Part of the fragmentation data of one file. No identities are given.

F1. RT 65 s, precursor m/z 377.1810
(132.1292) 28
(101.0227) 28
(85.0280) 100
(71.0126) 40
(64.0347) 22
(59.0124) 56
(57.9468) 24

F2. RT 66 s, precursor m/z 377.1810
(306.3518) 19
(113.0227) 26
(101.0230) 45
(90.9660) 19
(85.0283) 35
(71.0125) 100
(59.0126) 34

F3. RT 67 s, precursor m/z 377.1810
(220.7683) 54
(85.0279) 57
(77.9875) 45
(71.0127) 71
(59.0126) 100
(51.9043) 41

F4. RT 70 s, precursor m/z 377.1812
(220.7513) 100
(196.8895) 82
(59.0128) 94
(56.9078) 83

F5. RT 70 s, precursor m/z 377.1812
(161.0449) 87
(101.0228) 75
(97.1081) 60
(71.0126) 100

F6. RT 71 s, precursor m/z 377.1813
(202.9855) 100
(185.9253) 78
(174.8155) 76
(90.8730) 70
(59.9421) 85
(59.9388) 80

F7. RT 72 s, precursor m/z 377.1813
(220.7665) 87
(165.8772) 84
(125.1957) 87
(106.3390) 75
(81.7275) 100
(76.7940) 93
(76.6182) 83
(61.9262) 93

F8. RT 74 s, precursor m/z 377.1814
(228.0412) 94
(213.2478) 100
(195.0531) 98
(101.9249) 84
(86.0134) 79
(67.0045) 81

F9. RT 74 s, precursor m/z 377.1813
(365.9269) 100
(252.7903) 96
(96.9853) 89
(50.9414) 80

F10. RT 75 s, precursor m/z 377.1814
(365.9350) 76
(220.7583) 100
(75.6777) 80

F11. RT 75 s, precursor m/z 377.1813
(375.5183) 22
(227.8233) 18
(216.4297) 100
(181.5465) 16
(181.1585) 19
(101.3417) 17
(93.2600) 17
(52.8364) 15

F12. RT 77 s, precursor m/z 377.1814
(230.2072) 94
(220.7719) 98
(204.0995) 100
(162.1078) 97
(72.9893) 90

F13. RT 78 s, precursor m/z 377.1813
(324.8157) 71
(220.7730) 100
(149.0713) 73
(89.0600) 77

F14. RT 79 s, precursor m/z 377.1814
(220.7648) 100
(187.1813) 75
(149.7548) 82
(144.7666) 85
(89.6798) 79
(86.8456) 72
(80.1049) 74
(53.4794) 74

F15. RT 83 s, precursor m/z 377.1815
(176.1755) 90
(165.4850) 100
(104.4947) 84

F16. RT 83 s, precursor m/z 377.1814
(252.1399) 46
(216.4496) 80
(216.4237) 100
(161.7417) 45
(152.5305) 33
(135.3574) 36
(82.8348) 38
(80.1612) 36
(50.3195) 34
(50.1405) 36

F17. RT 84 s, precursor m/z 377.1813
(372.1706) 82
(220.7620) 100
(186.3399) 75
(170.6319) 80
(124.4459) 72
(113.9217) 71
(76.3087) 77

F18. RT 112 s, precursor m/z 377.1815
(271.9450) 56
(245.0754) 48
(220.7551) 100
(104.0502) 51
(94.1255) 53
(94.1069) 51
(73.9303) 49

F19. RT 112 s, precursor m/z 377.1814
(368.2392) 87
(308.2312) 92
(248.7243) 91
(161.1344) 100
(88.9921) 86
(70.9704) 91

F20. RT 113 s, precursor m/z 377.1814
(304.2732) 27
(229.6428) 19
(216.4356) 100
(140.1492) 24
(96.2278) 25
(71.3931) 22
(58.1743) 24
(56.8573) 23

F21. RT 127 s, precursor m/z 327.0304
(173.9634) 15
(153.0657) 100
(138.0421) 10

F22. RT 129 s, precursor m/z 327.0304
(173.9635) 12
(153.0658) 100
(138.0422) 21

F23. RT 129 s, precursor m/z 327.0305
(173.9639) 6
(153.0658) 83
(138.0422) 100

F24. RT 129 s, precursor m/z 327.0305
(327.0302) 8
(173.9633) 15
(153.0657) 100
(138.0421) 5

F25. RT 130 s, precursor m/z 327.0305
(173.9636) 12
(153.0658) 100
(138.0422) 20

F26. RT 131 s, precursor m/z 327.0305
(173.9634) 15
(153.0657) 100
(138.0422) 11

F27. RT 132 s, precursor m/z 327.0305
(173.9633) 13
(153.0657) 100
(138.0421) 9

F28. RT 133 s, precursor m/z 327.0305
(153.0657) 51
(138.0421) 100
(102.9473) 11

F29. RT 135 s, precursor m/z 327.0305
(153.0659) 40
(138.0423) 100
(102.9474) 14

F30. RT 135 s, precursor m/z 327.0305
(327.0303) 4
(217.0260) 6
(173.9636) 12
(153.0656) 100
(146.9372) 7
(138.0424) 11
(102.9471) 7

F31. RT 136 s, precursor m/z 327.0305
(217.0356) 5
(173.9638) 12
(153.0658) 100
(146.9371) 9
(138.0420) 11
(102.9475) 9

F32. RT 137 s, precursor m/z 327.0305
(173.9635) 13
(153.0658) 100
(146.9375) 7
(138.0423) 26
(102.9473) 18

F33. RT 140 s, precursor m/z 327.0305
(173.9635) 17
(153.0657) 100
(146.9371) 13
(138.0421) 18
(102.9474) 20

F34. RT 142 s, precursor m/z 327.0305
(279.7466) 8
(242.0734) 8
(153.0657) 67
(138.0422) 100
(102.9473) 52
(83.0393) 6
(58.9085) 6

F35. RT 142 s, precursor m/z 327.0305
(327.0307) 6
(217.0271) 19
(174.9547) 7
(173.9638) 16
(153.0657) 100
(146.9375) 27
(118.1199) 4
(102.9476) 13

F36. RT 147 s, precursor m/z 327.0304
(220.7634) 7
(173.0703) 7
(153.0657) 100
(146.9596) 12
(146.9377) 10
(138.0424) 40
(102.9472) 55

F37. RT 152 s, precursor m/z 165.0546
(165.0546) 100
(149.0231) 65
(136.9310) 3
(123.0438) 79
(121.0645) 10
(105.0332) 29
(79.0539) 12

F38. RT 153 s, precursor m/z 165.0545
(165.0546) 19
(149.0232) 53
(123.0438) 76
(121.0646) 9
(105.0332) 100
(81.0332) 9
(79.0539) 32

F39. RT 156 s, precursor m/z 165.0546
(165.0545) 100
(149.0232) 64
(147.0438) 3
(136.9310) 11
(123.0438) 75
(121.0646) 9
(105.0332) 28
(79.0540) 13

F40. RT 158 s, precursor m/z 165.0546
(165.0546) 17
(149.0232) 54
(136.9307) 5
(123.0438) 74
(121.0646) 10
(108.9361) 8
(105.0332) 100
(96.9587) 5
(81.0332) 9
(79.0539) 32

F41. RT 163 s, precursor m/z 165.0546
(165.0547) 16
(149.0232) 47
(136.9312) 10
(123.0438) 69
(121.0642) 7
(108.9361) 12
(105.0332) 100
(96.9588) 8
(81.0330) 11
(79.0539) 30
(78.9577) 4

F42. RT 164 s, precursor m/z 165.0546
(165.0542) 17
(149.0231) 60
(136.9307) 11
(123.0438) 77
(121.0646) 9
(108.9362) 14
(105.0332) 100
(96.9586) 10
(81.0332) 10
(79.0539) 35
(78.9574) 6

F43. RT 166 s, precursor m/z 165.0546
(165.0546) 100
(149.0232) 14
(136.9310) 25
(123.0438) 18
(121.0281) 3
(105.0331) 3
(96.9685) 5
(96.9586) 3

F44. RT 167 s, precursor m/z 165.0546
(165.0549) 18
(149.0232) 56
(136.9303) 13
(123.0437) 76
(121.0645) 8
(108.9361) 17
(105.0332) 100
(96.9585) 9
(81.0332) 9
(79.0540) 28
(78.9576) 9

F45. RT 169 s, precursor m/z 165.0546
(165.0545) 100
(149.0232) 59
(136.9310) 41
(123.0438) 81
(121.0642) 10
(108.9357) 8
(105.0331) 27
(96.9680) 8
(96.9586) 9
(79.0539) 11
(78.9576) 5

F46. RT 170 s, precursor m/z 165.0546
(165.0546) 100
(149.0232) 22
(136.9310) 30
(123.0439) 24
(121.0645) 3
(121.0279) 3
(105.0329) 5
(96.9679) 5
(96.9586) 7
(79.0541) 2

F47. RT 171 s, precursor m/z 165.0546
(165.0549) 44
(149.0232) 75
(136.9308) 45
(123.0438) 100
(121.0647) 12
(108.9362) 24
(105.0332) 94
(96.9684) 5
(96.9585) 21
(79.0539) 33
(78.9578) 17

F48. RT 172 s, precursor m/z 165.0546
(165.0542) 34
(149.0232) 79
(136.9310) 43
(123.0438) 100
(121.0644) 11
(108.9361) 30
(105.0331) 81
(96.9681) 6
(96.9587) 19
(79.0539) 23
(78.9574) 11

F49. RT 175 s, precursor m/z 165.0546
(165.0546) 100
(149.0232) 16
(136.9310) 45
(123.0438) 17
(121.0281) 3
(96.9679) 6
(96.9589) 10

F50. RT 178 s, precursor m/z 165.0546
(165.0549) 36
(149.0233) 65
(136.9307) 45
(123.0438) 100
(121.0642) 9
(121.0283) 5
(108.9361) 32
(105.0331) 83
(96.9680) 8
(96.9585) 21
(81.0331) 5
(79.0540) 32
(78.9576) 14

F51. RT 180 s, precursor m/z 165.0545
(165.0546) 100
(149.0233) 38
(136.9310) 62
(123.0438) 55
(121.0642) 4
(121.0278) 4
(108.9360) 11
(105.0328) 14
(96.9681) 11
(96.9585) 11
(79.8720) 3
(79.0538) 10

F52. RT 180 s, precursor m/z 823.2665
(353.1026) 85
(352.0948) 66
(351.0870) 100
(323.0921) 22
(309.0406) 12
(298.0478) 4
(297.0402) 8
(296.0314) 5
(295.0969) 9
(281.0450) 10
(219.0655) 5
(217.0499) 25

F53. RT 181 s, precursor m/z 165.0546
(165.0545) 100
(149.0232) 43
(136.9311) 85
(123.0437) 47
(121.0642) 4
(121.0283) 4
(108.9359) 5
(105.0332) 10
(96.9680) 15
(96.9588) 18
(79.0536) 4
(78.9577) 4

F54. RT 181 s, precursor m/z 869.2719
(834.6678) 100
(414.3195) 87
(345.3084) 87
(277.0357) 91
(270.9464) 84
(130.0644) 90
(84.8711) 78
(82.9621) 78

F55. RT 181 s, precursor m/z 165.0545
(165.0542) 49
(149.0231) 94
(147.0437) 7
(136.9308) 85
(123.0438) 100
(121.0646) 7
(121.0274) 6
(108.9363) 56
(105.0331) 93
(96.9677) 20
(96.9588) 34
(79.0538) 33
(78.9576) 26

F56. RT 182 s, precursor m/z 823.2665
(661.2125) 14
(514.1476) 8
(353.1026) 95
(352.0947) 100
(351.0870) 73

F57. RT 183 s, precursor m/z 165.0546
(165.0542) 13
(157.9505) 6
(149.0235) 57
(136.9310) 53
(123.0437) 67
(121.0646) 7
(116.9714) 5
(115.1388) 6
(108.9361) 70
(105.0332) 100
(96.9683) 6
(96.9584) 34
(85.0493) 5
(81.0332) 10
(79.0538) 37
(78.9576) 29

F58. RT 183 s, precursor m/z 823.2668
(661.2132) 14
(514.1455) 5
(453.1546) 5
(383.1132) 14
(353.1024) 100
(352.0944) 92
(351.0874) 72
(351.0435) 4
(304.2931) 5
(219.0656) 5

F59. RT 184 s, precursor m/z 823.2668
(723.5357) 6
(453.1519) 8
(383.1155) 8
(353.1036) 85
(352.0942) 79
(351.0870) 100
(323.0921) 25
(309.0417) 8
(279.7782) 6
(217.0496) 26
(119.1153) 5

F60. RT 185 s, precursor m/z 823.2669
(661.2160) 6
(514.1451) 9
(453.1554) 22
(383.1142) 27
(353.1487) 9
(353.1020) 100
(352.0943) 99
(351.0869) 84
(304.3068) 8
(304.2699) 13
(252.8848) 7
(105.1011) 6

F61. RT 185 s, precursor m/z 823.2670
(525.2057) 9
(453.1548) 11
(383.1129) 30
(353.1028) 100
(352.0955) 68
(351.0872) 99
(323.0912) 34
(309.0411) 9
(297.0800) 9
(297.0415) 9
(217.0504) 17

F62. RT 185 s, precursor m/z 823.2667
(471.0935) 80
(439.3146) 71
(411.3602) 70
(323.0921) 89
(267.0286) 85
(220.7642) 100
(208.9554) 70
(162.0473) 69
(146.9485) 70
(123.0433) 74
(57.9429) 65

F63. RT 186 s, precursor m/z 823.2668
(806.3174) 10
(661.2104) 13
(486.0224) 10
(475.0502) 11
(453.1532) 14
(434.4334) 9
(383.1131) 34
(353.1031) 100
(352.0952) 93
(351.0857) 77
(304.3023) 14
(279.8963) 9
